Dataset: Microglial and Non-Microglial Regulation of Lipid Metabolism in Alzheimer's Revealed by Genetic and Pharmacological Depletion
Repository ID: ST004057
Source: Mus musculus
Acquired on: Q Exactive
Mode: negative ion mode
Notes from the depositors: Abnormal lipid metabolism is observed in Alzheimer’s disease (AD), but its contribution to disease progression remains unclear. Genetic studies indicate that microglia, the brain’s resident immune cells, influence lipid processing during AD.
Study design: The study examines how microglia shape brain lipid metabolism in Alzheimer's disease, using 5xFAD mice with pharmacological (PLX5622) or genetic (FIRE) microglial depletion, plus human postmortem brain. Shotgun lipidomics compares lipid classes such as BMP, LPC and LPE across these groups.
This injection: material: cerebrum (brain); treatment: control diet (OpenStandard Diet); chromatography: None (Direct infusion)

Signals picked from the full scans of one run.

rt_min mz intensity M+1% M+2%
3.02 819.947 3.5e4 - -
3.02 648.501 3.0e4 - -
3.02 572.352 2.8e4 - -
3.03 567.407 9.2e4 50 -
3.03 775.546 8.1e4 - -
3.03 827.620 6.4e4 - -
3.03 650.401 6.1e4 - -
3.03 998.649 6.1e4 - -
3.03 583.471 6.1e4 - -
3.03 607.438 5.6e4 - -
3.03 659.548 5.6e4 - -
3.03 750.498 4.7e4 - -
3.04 593.422 7.0e4 - -
3.04 750.933 6.7e4 - -
3.04 817.577 6.2e4 - -
3.04 561.308 5.7e4 - -
3.04 768.528 5.2e4 - -
3.04 557.455 4.5e4 - -
3.04 888.479 4.2e4 - -
3.04 828.896 3.9e4 - -
3.04 700.498 3.7e4 - -
3.04 782.495 3.5e4 - -
3.04 807.498 3.5e4 - -
3.04 693.386 3.3e4 - -
3.04 954.839 9.6e4 - -
3.04 571.350 8.5e4 - -
3.04 724.498 5.3e4 - -
3.04 605.334 4.9e4 - -
3.04 688.947 4.6e4 - -
3.04 689.393 3.9e4 - -
3.04 744.951 3.6e4 - -
3.04 564.327 3.5e4 - -
3.04 668.444 3.5e4 - -
3.04 645.387 3.5e4 - -
3.05 893.428 6.1e4 - -
3.05 713.946 6.1e4 - -
3.05 625.952 5.9e4 - -
3.05 735.476 5.8e4 83 -
3.05 747.477 5.6e4 - -
3.05 753.954 4.6e4 - -
